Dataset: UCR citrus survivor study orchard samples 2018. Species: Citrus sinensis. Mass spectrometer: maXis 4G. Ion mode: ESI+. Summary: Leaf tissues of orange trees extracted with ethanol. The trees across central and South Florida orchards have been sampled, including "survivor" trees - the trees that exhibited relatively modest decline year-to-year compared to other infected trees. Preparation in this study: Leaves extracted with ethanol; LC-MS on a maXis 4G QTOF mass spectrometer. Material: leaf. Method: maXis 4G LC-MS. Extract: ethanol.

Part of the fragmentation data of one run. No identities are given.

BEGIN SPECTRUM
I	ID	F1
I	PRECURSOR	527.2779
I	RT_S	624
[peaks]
527.279, 100%
425.205, 51%
426.213, 28%
281.080, 14%
265.084, 9%
163.145, 8%
267.115, 7%
252.101, 7%
525.310, 7%
152.990, 7%
299.089, 7%
266.088, 7%
487.764, 6%
245.108, 6%
419.266, 5%
504.793, 5%
179.075, 5%
525.230, 5%
294.120, 5%
253.112, 5%
509.383, 5%
274.224, 5%
END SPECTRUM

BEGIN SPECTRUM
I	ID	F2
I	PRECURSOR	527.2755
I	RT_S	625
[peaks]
527.276, 100%
425.210, 91%
426.210, 17%
281.077, 9%
428.213, 6%
525.264, 5%
245.136, 5%
255.104, 4%
203.072, 4%
426.164, 4%
525.378, 4%
185.011, 4%
189.056, 4%
246.152, 4%
265.160, 3%
525.415, 3%
267.098, 3%
341.122, 3%
324.086, 3%
279.155, 3%
201.170, 3%
525.326, 3%
END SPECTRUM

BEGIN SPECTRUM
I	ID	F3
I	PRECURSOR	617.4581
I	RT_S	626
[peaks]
617.461, 100%
615.424, 7%
217.123, 7%
614.425, 6%
121.028, 5%
83.087, 4%
166.050, 4%
249.140, 4%
328.191, 4%
243.183, 3%
249.107, 3%
119.086, 3%
376.734, 3%
229.202, 3%
457.171, 3%
143.106, 3%
225.098, 3%
227.037, 3%
280.133, 3%
220.140, 3%
316.701, 3%
139.074, 3%
END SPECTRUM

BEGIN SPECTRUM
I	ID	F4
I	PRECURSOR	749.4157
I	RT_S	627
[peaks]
254.118, 100%
105.033, 32%
255.120, 21%
163.149, 4%
746.488, 4%
161.133, 4%
749.410, 4%
194.092, 3%
268.067, 3%
107.085, 3%
95.084, 3%
169.123, 3%
171.126, 3%
272.105, 3%
343.142, 3%
746.447, 3%
305.222, 3%
746.375, 3%
337.110, 2%
727.449, 2%
151.113, 2%
274.088, 2%
END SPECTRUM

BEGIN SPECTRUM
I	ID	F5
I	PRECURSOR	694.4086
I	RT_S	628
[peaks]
496.306, 100%
497.310, 35%
169.122, 27%
199.112, 17%
166.050, 14%
498.314, 11%
85.066, 11%
200.108, 10%
184.088, 9%
463.354, 8%
396.257, 7%
694.416, 7%
121.030, 6%
437.188, 6%
328.198, 6%
464.358, 6%
692.380, 6%
197.089, 5%
251.072, 5%
157.065, 5%
265.065, 5%
107.085, 5%
END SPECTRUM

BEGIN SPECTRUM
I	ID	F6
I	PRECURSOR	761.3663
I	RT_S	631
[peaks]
761.367, 100%
519.271, 71%
520.274, 34%
589.446, 17%
189.055, 13%
351.156, 13%
137.063, 12%
635.484, 10%
323.147, 8%
277.180, 7%
109.100, 7%
189.091, 7%
161.132, 6%
248.106, 6%
91.057, 6%
387.194, 6%
150.055, 6%
122.104, 5%
491.267, 5%
157.103, 5%
604.443, 5%
445.228, 5%
END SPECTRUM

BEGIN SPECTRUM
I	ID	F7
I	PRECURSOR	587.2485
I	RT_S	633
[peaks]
587.247, 100%
345.243, 11%
281.073, 7%
295.044, 6%
585.415, 6%
265.080, 5%
282.082, 5%
346.244, 5%
419.060, 3%
121.024, 3%
397.286, 3%
347.029, 3%
303.180, 3%
268.074, 3%
396.252, 3%
212.043, 3%
225.050, 3%
217.120, 2%
543.278, 2%
547.082, 2%
331.228, 2%
584.208, 2%
END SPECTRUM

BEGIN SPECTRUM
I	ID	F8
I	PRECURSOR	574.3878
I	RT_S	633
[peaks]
345.241, 100%
243.175, 36%
217.120, 30%
81.032, 23%
412.253, 21%
346.245, 20%
121.028, 13%
289.178, 11%
125.058, 11%
360.236, 11%
349.150, 11%
166.051, 9%
571.367, 9%
163.149, 7%
290.176, 7%
572.377, 7%
218.122, 6%
331.188, 5%
271.094, 5%
95.086, 5%
197.078, 5%
93.071, 5%
END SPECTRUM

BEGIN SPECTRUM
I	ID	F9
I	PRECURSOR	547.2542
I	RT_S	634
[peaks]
273.057, 100%
274.061, 21%
258.033, 12%
230.039, 6%
211.076, 5%
275.065, 4%
183.081, 3%
214.049, 3%
185.042, 3%
240.080, 3%
229.080, 3%
189.055, 3%
187.019, 2%
175.040, 2%
229.025, 2%
END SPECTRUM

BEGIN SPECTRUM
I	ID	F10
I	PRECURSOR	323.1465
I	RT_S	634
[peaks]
323.144, 100%
281.079, 40%
285.120, 15%
255.064, 14%
131.088, 13%
81.071, 12%
259.095, 9%
202.170, 9%
271.121, 9%
213.043, 8%
171.043, 8%
219.107, 8%
282.079, 8%
79.052, 8%
182.070, 7%
183.029, 7%
183.080, 7%
227.850, 7%
251.143, 7%
119.082, 6%
134.100, 6%
147.113, 6%
END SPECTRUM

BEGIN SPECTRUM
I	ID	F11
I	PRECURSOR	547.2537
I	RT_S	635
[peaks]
273.059, 100%
274.059, 21%
544.288, 18%
258.036, 17%
135.061, 8%
545.280, 8%
230.043, 7%
134.061, 6%
211.089, 5%
213.036, 5%
229.085, 5%
95.087, 5%
177.088, 5%
173.040, 4%
275.057, 4%
199.039, 4%
378.279, 4%
175.044, 4%
217.072, 4%
383.362, 3%
191.111, 3%
175.099, 3%
END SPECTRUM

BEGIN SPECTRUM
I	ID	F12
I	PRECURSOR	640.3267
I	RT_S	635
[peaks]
166.050, 100%
396.254, 94%
640.327, 77%
203.070, 56%
397.258, 20%
121.029, 17%
175.037, 16%
150.052, 16%
161.133, 11%
187.040, 10%
328.193, 9%
204.073, 8%
217.120, 8%
638.357, 7%
163.149, 6%
122.030, 6%
245.080, 6%
176.043, 6%
167.053, 5%
637.384, 5%
234.112, 5%
207.153, 5%
END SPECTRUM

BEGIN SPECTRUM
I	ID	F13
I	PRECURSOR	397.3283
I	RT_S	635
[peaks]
397.329, 100%
166.051, 14%
326.267, 7%
121.028, 7%
395.313, 7%
387.135, 6%
95.084, 5%
158.961, 5%
284.124, 5%
350.254, 5%
147.115, 5%
181.071, 5%
327.157, 5%
353.304, 5%
271.203, 5%
361.251, 5%
241.195, 5%
225.072, 5%
378.342, 5%
111.044, 4%
293.132, 4%
317.188, 4%
END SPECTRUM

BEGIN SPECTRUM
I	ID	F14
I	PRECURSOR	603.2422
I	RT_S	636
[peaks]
267.062, 100%
313.050, 21%
268.068, 18%
601.239, 10%
603.248, 9%
345.245, 8%
281.081, 7%
265.081, 7%
585.232, 6%
269.074, 6%
314.060, 5%
211.121, 5%
331.056, 4%
243.177, 4%
349.130, 4%
161.129, 4%
346.253, 3%
601.387, 3%
217.118, 3%
125.055, 3%
363.042, 3%
266.978, 3%
END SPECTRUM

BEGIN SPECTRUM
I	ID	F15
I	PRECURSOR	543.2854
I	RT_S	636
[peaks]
134.061, 100%
543.287, 90%
218.118, 49%
273.057, 45%
187.077, 45%
135.063, 23%
152.073, 17%
540.536, 16%
541.541, 10%
282.093, 10%
189.057, 8%
258.034, 8%
232.136, 6%
219.125, 6%
541.382, 5%
274.066, 5%
141.071, 5%
272.991, 5%
121.026, 4%
176.050, 4%
144.053, 4%
230.036, 4%
END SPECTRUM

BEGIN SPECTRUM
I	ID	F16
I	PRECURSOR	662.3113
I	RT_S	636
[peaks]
662.308, 100%
500.165, 65%
501.176, 24%
228.140, 13%
212.008, 12%
268.066, 11%
416.110, 10%
256.091, 10%
345.246, 9%
121.028, 8%
660.432, 8%
288.086, 7%
217.085, 7%
433.100, 7%
432.112, 7%
188.034, 6%
189.053, 6%
184.014, 6%
405.218, 6%
267.073, 5%
362.039, 5%
424.257, 5%
END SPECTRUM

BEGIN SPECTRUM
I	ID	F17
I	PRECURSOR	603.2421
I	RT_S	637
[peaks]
267.063, 100%
313.047, 25%
268.066, 19%
603.244, 16%
345.240, 14%
211.113, 8%
243.168, 7%
227.036, 7%
587.472, 7%
265.087, 6%
440.252, 5%
601.349, 4%
601.414, 4%
121.030, 4%
135.039, 4%
281.078, 4%
314.050, 4%
217.123, 4%
263.105, 4%
82.034, 4%
280.071, 3%
347.234, 3%
END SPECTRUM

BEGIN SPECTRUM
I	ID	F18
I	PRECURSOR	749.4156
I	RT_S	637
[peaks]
254.118, 100%
255.120, 19%
105.033, 19%
747.473, 6%
196.114, 5%
587.471, 4%
161.131, 3%
77.039, 3%
181.090, 3%
256.120, 3%
257.154, 3%
237.219, 3%
507.178, 2%
747.399, 2%
201.089, 2%
205.158, 2%
106.037, 2%
243.176, 2%
END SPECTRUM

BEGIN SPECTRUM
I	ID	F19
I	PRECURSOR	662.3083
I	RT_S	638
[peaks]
662.309, 100%
500.168, 53%
501.175, 20%
432.105, 9%
416.108, 8%
228.137, 8%
121.028, 8%
256.095, 7%
659.295, 6%
419.225, 6%
288.088, 5%
188.033, 4%
351.209, 4%
269.078, 4%
403.189, 4%
433.102, 4%
181.089, 4%
212.008, 4%
407.237, 3%
93.072, 3%
227.066, 3%
287.080, 3%
END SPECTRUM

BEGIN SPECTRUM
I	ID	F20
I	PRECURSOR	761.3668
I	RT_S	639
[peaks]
761.365, 100%
519.271, 73%
520.273, 31%
589.453, 16%
243.030, 10%
277.184, 8%
244.030, 8%
249.185, 7%
718.258, 7%
590.455, 6%
759.384, 6%
758.380, 6%
161.131, 6%
123.045, 6%
134.061, 6%
351.160, 5%
235.137, 5%
636.505, 5%
135.117, 5%
265.080, 5%
758.529, 4%
232.108, 4%
END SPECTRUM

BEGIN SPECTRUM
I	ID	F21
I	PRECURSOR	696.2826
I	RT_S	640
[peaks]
696.281, 100%
496.305, 81%
284.056, 41%
324.087, 30%
169.123, 24%
199.113, 24%
497.314, 22%
322.108, 21%
339.112, 18%
298.071, 14%
560.161, 12%
338.102, 11%
85.064, 9%
166.048, 9%
458.133, 8%
396.251, 8%
268.061, 7%
340.114, 7%
161.133, 7%
325.088, 6%
498.308, 6%
561.157, 6%
END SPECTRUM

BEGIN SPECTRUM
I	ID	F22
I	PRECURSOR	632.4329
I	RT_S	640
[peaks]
629.403, 100%
630.412, 43%
396.260, 41%
397.255, 29%
166.047, 25%
161.131, 22%
163.151, 19%
629.334, 18%
189.051, 17%
95.088, 15%
403.193, 14%
121.027, 11%
328.193, 11%
233.190, 11%
241.085, 11%
175.112, 10%
419.225, 10%
459.316, 9%
363.209, 9%
515.805, 9%
91.053, 9%
473.171, 8%
END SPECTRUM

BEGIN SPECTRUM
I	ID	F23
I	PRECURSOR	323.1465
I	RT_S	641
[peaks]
323.147, 100%
281.079, 74%
241.047, 18%
282.080, 17%
239.069, 12%
229.085, 11%
299.090, 11%
211.072, 9%
213.053, 9%
272.083, 9%
195.138, 7%
311.120, 7%
205.086, 6%
209.012, 6%
233.160, 6%
109.099, 6%
129.069, 6%
163.150, 6%
290.085, 6%
147.113, 6%
224.112, 6%
217.088, 6%
END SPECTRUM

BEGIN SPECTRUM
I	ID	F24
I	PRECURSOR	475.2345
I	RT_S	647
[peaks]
313.145, 100%
242.095, 91%
273.060, 60%
475.238, 47%
211.075, 38%
473.263, 34%
169.122, 32%
257.082, 32%
259.098, 30%
183.079, 29%
251.068, 28%
417.207, 25%
271.094, 17%
243.100, 17%
227.069, 17%
167.085, 16%
121.027, 12%
314.147, 12%
258.038, 10%
189.055, 10%
201.057, 10%
197.093, 9%
END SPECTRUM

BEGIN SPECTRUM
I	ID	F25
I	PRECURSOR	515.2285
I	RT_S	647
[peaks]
515.224, 100%
252.172, 12%
513.286, 12%
259.092, 7%
283.264, 7%
282.093, 6%
356.158, 6%
205.088, 6%
229.092, 6%
348.817, 6%
450.961, 6%
87.043, 6%
252.008, 5%
275.056, 5%
319.060, 5%
347.042, 5%
212.113, 5%
105.068, 5%
251.048, 5%
286.000, 5%
291.151, 5%
153.090, 5%
END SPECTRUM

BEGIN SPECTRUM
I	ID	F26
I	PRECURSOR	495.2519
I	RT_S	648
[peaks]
495.252, 100%
265.085, 37%
335.126, 34%
493.353, 20%
336.133, 17%
267.095, 12%
338.103, 8%
251.069, 7%
269.084, 4%
81.069, 4%
266.086, 4%
178.134, 4%
249.090, 4%
195.105, 4%
287.153, 4%
313.084, 3%
203.067, 3%
291.102, 3%
350.129, 3%
493.211, 3%
137.098, 3%
357.218, 3%
END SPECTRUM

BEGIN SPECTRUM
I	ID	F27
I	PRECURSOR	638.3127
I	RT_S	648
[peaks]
394.240, 100%
638.307, 62%
232.098, 60%
203.071, 42%
395.245, 36%
175.041, 22%
187.076, 19%
204.075, 19%
559.274, 19%
635.493, 11%
229.086, 11%
560.270, 10%
166.048, 10%
396.249, 9%
177.089, 8%
346.024, 8%
188.074, 8%
159.079, 7%
121.028, 7%
233.100, 7%
121.101, 7%
267.115, 7%
END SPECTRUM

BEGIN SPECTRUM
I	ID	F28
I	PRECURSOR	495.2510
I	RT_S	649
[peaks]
495.254, 100%
265.084, 55%
493.350, 53%
335.125, 35%
266.088, 21%
203.066, 14%
169.110, 13%
493.260, 13%
423.226, 12%
251.075, 11%
143.071, 10%
252.075, 10%
248.139, 10%
417.238, 9%
267.159, 8%
170.116, 8%
242.097, 8%
337.134, 8%
236.130, 8%
251.125, 8%
237.095, 7%
99.046, 7%
END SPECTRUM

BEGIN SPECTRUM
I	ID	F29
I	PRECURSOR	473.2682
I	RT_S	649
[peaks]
473.267, 100%
313.145, 96%
243.102, 77%
259.098, 64%
471.220, 40%
417.203, 38%
229.093, 32%
314.135, 31%
273.059, 29%
213.056, 28%
227.073, 27%
242.093, 26%
418.214, 23%
245.120, 23%
122.075, 21%
128.062, 20%
197.770, 18%
425.194, 18%
471.283, 18%
453.337, 17%
215.070, 16%
299.129, 15%
END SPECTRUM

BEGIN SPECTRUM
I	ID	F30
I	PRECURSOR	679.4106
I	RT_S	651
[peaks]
679.409, 100%
196.112, 94%
181.088, 56%
121.028, 32%
197.115, 15%
182.093, 11%
266.154, 10%
180.079, 9%
240.140, 8%
168.078, 8%
161.132, 7%
238.160, 6%
302.152, 6%
210.127, 6%
194.099, 5%
195.107, 4%
330.149, 4%
218.086, 4%
248.141, 4%
676.463, 4%
166.046, 4%
466.297, 3%
END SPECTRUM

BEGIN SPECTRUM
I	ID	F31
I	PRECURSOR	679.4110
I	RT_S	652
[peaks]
679.412, 100%
181.089, 75%
196.112, 71%
121.029, 37%
182.092, 14%
180.080, 11%
266.155, 10%
197.114, 10%
166.051, 9%
240.139, 7%
302.153, 7%
482.284, 6%
248.145, 6%
168.080, 6%
145.100, 5%
161.132, 5%
195.105, 5%
330.149, 4%
122.034, 4%
238.156, 4%
163.073, 3%
183.105, 3%
END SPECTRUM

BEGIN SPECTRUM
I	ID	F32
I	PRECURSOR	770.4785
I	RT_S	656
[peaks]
770.477, 100%
121.028, 55%
243.178, 13%
752.457, 11%
768.417, 11%
182.077, 11%
306.283, 11%
767.519, 10%
193.117, 10%
310.113, 10%
239.141, 10%
149.131, 9%
145.106, 9%
516.323, 9%
226.082, 9%
755.488, 9%
233.108, 8%
340.092, 8%
184.997, 8%
267.070, 8%
362.129, 8%
132.988, 8%
END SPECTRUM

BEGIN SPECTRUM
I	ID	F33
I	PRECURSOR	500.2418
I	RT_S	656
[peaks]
500.244, 100%
259.100, 21%
338.103, 16%
229.087, 14%
284.052, 12%
340.123, 11%
310.065, 11%
498.258, 10%
217.045, 9%
311.071, 8%
239.080, 7%
175.039, 7%
470.192, 7%
498.287, 7%
421.301, 6%
251.126, 6%
471.191, 6%
203.068, 6%
497.358, 6%
238.121, 6%
375.330, 6%
124.045, 6%
END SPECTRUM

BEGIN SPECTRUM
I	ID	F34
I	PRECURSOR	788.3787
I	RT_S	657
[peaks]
134.059, 100%
788.379, 93%
218.117, 27%
187.074, 16%
243.101, 14%
396.253, 12%
189.053, 12%
152.070, 11%
229.088, 10%
121.028, 9%
135.060, 9%
177.126, 7%
135.115, 7%
611.468, 7%
547.296, 7%
546.319, 6%
159.115, 5%
219.122, 5%
337.279, 5%
200.068, 5%
546.278, 5%
173.101, 5%
END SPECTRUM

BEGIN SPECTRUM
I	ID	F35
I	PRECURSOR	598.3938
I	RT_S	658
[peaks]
598.389, 100%
81.070, 17%
596.436, 13%
161.135, 13%
199.112, 11%
440.245, 10%
121.027, 10%
201.128, 9%
435.214, 8%
97.101, 8%
243.175, 8%
211.149, 8%
319.191, 8%
107.049, 8%
266.155, 8%
189.056, 7%
310.179, 7%
461.262, 7%
200.117, 6%
162.142, 6%
185.134, 6%
264.066, 6%
END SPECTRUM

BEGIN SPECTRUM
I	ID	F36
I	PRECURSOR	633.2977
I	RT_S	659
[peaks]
633.296, 100%
250.159, 56%
338.103, 50%
310.109, 48%
587.252, 47%
588.255, 13%
373.109, 11%
187.147, 11%
357.074, 10%
310.067, 10%
447.118, 10%
339.104, 10%
631.414, 10%
390.133, 9%
631.481, 9%
322.108, 8%
243.051, 8%
313.288, 8%
630.396, 8%
614.424, 7%
308.059, 7%
341.121, 7%
END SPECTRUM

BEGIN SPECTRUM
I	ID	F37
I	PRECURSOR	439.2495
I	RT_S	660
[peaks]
439.250, 100%
437.227, 9%
105.068, 8%
219.064, 7%
191.178, 7%
437.323, 6%
437.192, 6%
109.102, 6%
131.047, 5%
377.109, 5%
307.156, 5%
334.173, 5%
85.101, 5%
137.054, 5%
153.053, 5%
97.063, 5%
341.170, 5%
156.175, 5%
121.100, 5%
311.161, 5%
173.067, 4%
235.129, 4%
END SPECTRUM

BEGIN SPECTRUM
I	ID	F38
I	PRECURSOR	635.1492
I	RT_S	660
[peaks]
633.150, 100%
635.146, 38%
633.293, 19%
338.103, 19%
310.108, 14%
587.256, 13%
250.160, 6%
340.120, 5%
339.106, 5%
633.478, 4%
588.253, 4%
292.096, 3%
590.269, 2%
310.070, 2%
END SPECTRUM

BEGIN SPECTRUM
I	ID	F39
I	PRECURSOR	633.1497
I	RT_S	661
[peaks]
633.151, 100%
338.104, 19%
310.107, 13%
250.161, 7%
589.276, 6%
587.246, 6%
357.076, 5%
339.105, 4%
373.103, 3%
588.256, 3%
371.101, 3%
285.010, 3%
301.062, 2%
340.115, 2%
223.067, 2%
631.469, 2%
248.144, 2%
447.120, 2%
372.108, 2%
225.068, 2%
631.315, 2%
311.109, 2%
END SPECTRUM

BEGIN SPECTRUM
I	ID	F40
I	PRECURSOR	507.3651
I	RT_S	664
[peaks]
507.368, 100%
265.081, 15%
281.082, 14%
251.068, 9%
251.122, 4%
243.066, 4%
505.330, 3%
230.088, 3%
282.078, 3%
403.746, 3%
229.085, 3%
414.228, 3%
237.112, 3%
102.067, 3%
396.830, 3%
247.085, 2%
161.131, 2%
203.853, 2%
505.432, 2%
136.122, 2%
299.099, 2%
195.113, 2%
END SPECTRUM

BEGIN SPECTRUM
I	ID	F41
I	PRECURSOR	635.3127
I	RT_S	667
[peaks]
635.312, 100%
338.100, 65%
589.272, 48%
252.178, 42%
633.483, 39%
590.272, 38%
310.108, 32%
339.107, 19%
632.282, 12%
340.118, 11%
633.295, 9%
267.057, 8%
110.073, 8%
196.111, 8%
633.145, 8%
161.130, 8%
250.159, 8%
217.115, 7%
237.154, 7%
632.455, 7%
248.144, 7%
266.051, 7%
END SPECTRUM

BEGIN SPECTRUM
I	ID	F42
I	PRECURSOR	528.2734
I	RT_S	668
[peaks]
134.060, 100%
218.116, 80%
219.121, 27%
526.300, 14%
525.386, 10%
281.078, 8%
189.055, 8%
121.029, 7%
137.055, 7%
528.277, 7%
131.095, 7%
97.061, 6%
229.083, 6%
279.128, 6%
283.215, 5%
311.178, 5%
229.146, 5%
500.280, 5%
271.112, 5%
150.132, 5%
193.123, 5%
195.047, 5%
END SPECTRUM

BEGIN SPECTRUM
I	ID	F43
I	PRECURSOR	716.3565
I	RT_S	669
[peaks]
716.359, 100%
338.104, 43%
396.246, 18%
339.111, 15%
313.140, 13%
219.104, 13%
189.056, 12%
310.107, 12%
257.079, 11%
321.165, 11%
472.361, 10%
117.072, 9%
713.326, 8%
713.397, 8%
215.035, 7%
164.096, 7%
203.069, 7%
280.058, 7%
121.029, 7%
279.122, 7%
314.141, 7%
133.100, 6%
END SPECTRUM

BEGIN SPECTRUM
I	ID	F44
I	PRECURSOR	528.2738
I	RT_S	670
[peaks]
134.059, 100%
218.119, 96%
525.388, 46%
121.028, 28%
219.120, 20%
181.085, 17%
422.319, 14%
526.313, 12%
243.104, 11%
282.154, 11%
217.793, 11%
171.166, 10%
195.099, 10%
123.033, 10%
239.096, 10%
423.326, 10%
154.979, 9%
95.087, 9%
213.101, 9%
312.156, 9%
485.428, 8%
526.461, 8%
END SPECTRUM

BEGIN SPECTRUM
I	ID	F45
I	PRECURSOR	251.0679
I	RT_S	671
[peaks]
251.071, 100%
196.068, 23%
195.067, 19%
151.074, 14%
207.083, 12%
140.002, 9%
249.094, 9%
END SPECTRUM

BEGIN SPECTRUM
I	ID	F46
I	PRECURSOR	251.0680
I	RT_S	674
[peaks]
251.070, 100%
195.062, 27%
147.962, 17%
162.103, 13%
230.040, 11%
157.067, 11%
210.071, 9%
177.058, 9%
243.098, 8%
END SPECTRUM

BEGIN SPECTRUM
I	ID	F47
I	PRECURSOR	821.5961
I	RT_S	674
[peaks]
821.597, 100%
818.555, 3%
817.553, 3%
819.531, 3%
496.315, 2%
161.132, 2%
339.107, 2%
189.058, 2%
121.030, 2%
175.144, 2%
217.120, 2%
311.107, 2%
125.058, 2%
818.432, 1%
243.102, 1%
817.483, 1%
123.045, 1%
278.161, 1%
716.337, 1%
309.159, 1%
183.063, 1%
257.080, 1%
END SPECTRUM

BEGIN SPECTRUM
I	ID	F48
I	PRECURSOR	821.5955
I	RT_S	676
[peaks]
821.593, 100%
817.544, 21%
229.089, 18%
217.120, 13%
818.530, 10%
819.549, 10%
121.102, 10%
175.112, 9%
463.321, 9%
565.327, 9%
524.334, 9%
203.030, 9%
396.254, 9%
230.096, 8%
161.066, 8%
819.495, 8%
160.124, 8%
611.276, 8%
808.469, 8%
319.127, 7%
238.138, 7%
255.106, 7%
END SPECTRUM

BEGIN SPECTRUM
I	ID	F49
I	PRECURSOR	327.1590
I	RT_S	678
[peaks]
327.161, 100%
239.071, 32%
271.096, 24%
297.109, 21%
285.109, 18%
241.048, 14%
255.067, 11%
217.051, 6%
243.066, 6%
272.106, 6%
227.071, 6%
253.088, 6%
259.102, 5%
298.113, 5%
261.894, 5%
226.062, 4%
325.155, 4%
157.068, 4%
243.103, 4%
215.067, 4%
228.077, 3%
211.072, 3%
END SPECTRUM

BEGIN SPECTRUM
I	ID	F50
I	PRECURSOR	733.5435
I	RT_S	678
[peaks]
733.545, 100%
306.282, 2%
304.262, 2%
495.307, 2%
337.274, 2%
236.142, 1%
731.394, 1%
305.125, 1%
325.121, 1%
241.087, 1%
197.082, 1%
731.520, 1%
730.440, 1%
109.102, 1%
267.064, 1%
255.118, 1%
712.605, 1%
161.133, 1%
327.220, 1%
329.045, 1%
593.126, 1%
417.274, 1%
END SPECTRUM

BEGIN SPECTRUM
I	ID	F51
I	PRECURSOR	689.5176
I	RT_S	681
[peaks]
689.517, 100%
229.084, 4%
687.477, 4%
405.234, 1%
687.356, 1%
259.098, 1%
348.307, 1%
686.448, 1%
265.083, 1%
274.220, 1%
149.093, 1%
390.261, 1%
293.131, 1%
686.373, 1%
155.091, 1%
369.100, 1%
144.063, 1%
641.487, 1%
687.396, 1%
160.124, 1%
288.971, 1%
348.983, 1%
END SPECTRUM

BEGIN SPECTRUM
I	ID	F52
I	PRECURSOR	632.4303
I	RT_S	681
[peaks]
632.434, 100%
166.049, 81%
396.256, 77%
629.468, 56%
397.252, 49%
611.472, 46%
630.462, 29%
121.029, 28%
161.131, 26%
337.277, 25%
309.157, 23%
458.221, 21%
203.182, 20%
120.049, 20%
135.118, 20%
531.421, 20%
147.120, 19%
243.211, 18%
404.201, 18%
572.439, 17%
589.259, 17%
296.093, 17%
END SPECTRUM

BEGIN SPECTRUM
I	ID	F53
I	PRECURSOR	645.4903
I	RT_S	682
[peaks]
645.492, 100%
643.454, 11%
265.086, 2%
642.556, 2%
579.401, 2%
119.086, 1%
93.069, 1%
217.125, 1%
643.738, 1%
288.088, 1%
521.416, 1%
292.182, 1%
643.295, 1%
643.574, 1%
403.186, 1%
249.216, 1%
533.390, 1%
99.048, 1%
160.120, 1%
229.084, 1%
415.272, 1%
243.106, 1%
END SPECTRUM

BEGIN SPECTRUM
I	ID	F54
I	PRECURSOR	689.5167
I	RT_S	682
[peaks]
689.517, 100%
687.478, 13%
229.084, 12%
350.199, 5%
123.038, 4%
687.376, 4%
349.201, 4%
687.523, 4%
199.109, 4%
181.082, 3%
265.085, 3%
550.528, 3%
187.040, 3%
602.347, 3%
472.305, 3%
554.297, 3%
237.071, 3%
388.082, 3%
257.182, 3%
669.187, 3%
219.063, 3%
159.052, 2%
END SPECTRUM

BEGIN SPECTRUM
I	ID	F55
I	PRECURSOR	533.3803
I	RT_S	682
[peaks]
533.380, 100%
276.097, 34%
166.050, 21%
121.028, 15%
531.444, 13%
396.245, 9%
531.248, 8%
531.401, 7%
167.054, 6%
230.197, 6%
365.160, 6%
123.045, 6%
132.090, 6%
247.006, 5%
406.277, 5%
278.104, 5%
495.290, 5%
514.379, 5%
420.654, 5%
105.068, 5%
241.083, 5%
261.133, 5%
END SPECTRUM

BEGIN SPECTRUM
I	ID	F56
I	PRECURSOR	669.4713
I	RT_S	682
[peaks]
669.472, 100%
345.242, 29%
333.201, 16%
667.449, 13%
163.149, 11%
125.054, 10%
512.292, 9%
259.095, 8%
81.031, 8%
243.172, 8%
115.085, 7%
389.133, 6%
185.103, 6%
137.130, 6%
299.130, 6%
367.168, 5%
423.176, 5%
427.231, 5%
666.445, 5%
177.112, 5%
428.232, 5%
253.292, 5%
END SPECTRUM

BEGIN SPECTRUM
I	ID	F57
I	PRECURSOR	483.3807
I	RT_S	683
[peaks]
483.381, 100%
481.357, 12%
193.080, 11%
229.085, 7%
120.047, 7%
259.100, 6%
223.094, 6%
481.287, 6%
204.096, 6%
99.045, 5%
253.068, 5%
451.332, 5%
153.055, 5%
377.167, 5%
123.039, 4%
189.056, 4%
244.108, 4%
263.155, 4%
463.150, 4%
243.104, 4%
422.306, 4%
85.066, 4%
END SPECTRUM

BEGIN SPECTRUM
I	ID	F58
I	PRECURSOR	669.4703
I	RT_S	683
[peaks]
669.466, 100%
345.243, 38%
667.453, 20%
243.179, 16%
333.202, 16%
335.221, 13%
277.140, 10%
349.142, 10%
346.240, 9%
81.030, 9%
251.128, 8%
311.151, 8%
427.219, 8%
666.476, 7%
667.340, 7%
125.057, 7%
148.997, 7%
613.274, 7%
390.238, 7%
496.284, 6%
666.375, 6%
299.126, 6%
END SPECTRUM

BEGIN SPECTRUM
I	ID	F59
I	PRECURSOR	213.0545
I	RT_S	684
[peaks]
213.056, 100%
185.060, 22%
197.058, 14%
211.084, 12%
129.071, 12%
141.990, 12%
134.069, 10%
154.073, 10%
161.127, 10%
137.094, 8%
172.052, 8%
116.975, 7%
128.063, 6%
109.097, 6%
118.862, 6%
END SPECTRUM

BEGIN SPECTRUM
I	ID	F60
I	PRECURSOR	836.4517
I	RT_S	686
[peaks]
396.254, 100%
269.117, 64%
166.051, 51%
173.096, 48%
189.054, 34%
397.257, 32%
441.207, 31%
121.028, 25%
579.403, 20%
267.103, 17%
155.085, 16%
347.129, 13%
270.122, 12%
442.206, 11%
328.191, 11%
580.408, 7%
167.053, 7%
150.055, 7%
281.117, 6%
199.114, 6%
131.049, 5%
174.096, 5%
END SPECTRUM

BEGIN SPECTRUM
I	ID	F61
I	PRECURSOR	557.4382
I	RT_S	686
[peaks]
557.438, 100%
396.255, 11%
166.050, 6%
81.070, 4%
121.026, 3%
328.189, 3%
339.293, 3%
555.279, 2%
163.149, 2%
554.209, 2%
397.257, 2%
243.172, 2%
555.212, 2%
167.054, 1%
199.146, 1%
554.156, 1%
327.152, 1%
183.065, 1%
280.059, 1%
310.103, 1%
234.109, 1%
383.284, 1%
END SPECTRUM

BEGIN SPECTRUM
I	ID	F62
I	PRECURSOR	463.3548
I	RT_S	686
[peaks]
463.351, 100%
423.320, 15%
159.115, 9%
461.298, 8%
461.229, 8%
379.164, 7%
229.083, 6%
172.121, 6%
349.196, 6%
101.072, 6%
123.080, 6%
242.094, 6%
424.318, 6%
461.363, 6%
358.093, 5%
419.254, 5%
159.031, 5%
85.063, 5%
122.108, 5%
275.092, 5%
336.186, 5%
207.111, 4%
END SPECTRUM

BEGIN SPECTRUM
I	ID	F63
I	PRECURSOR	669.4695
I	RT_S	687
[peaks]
669.470, 100%
333.203, 13%
345.236, 9%
334.207, 6%
666.479, 6%
429.373, 6%
390.234, 5%
161.134, 4%
346.240, 3%
667.449, 3%
183.104, 2%
667.283, 2%
389.227, 2%
121.029, 2%
220.112, 2%
512.302, 2%
423.239, 2%
229.083, 2%
329.145, 2%
125.097, 2%
398.359, 2%
85.065, 2%
END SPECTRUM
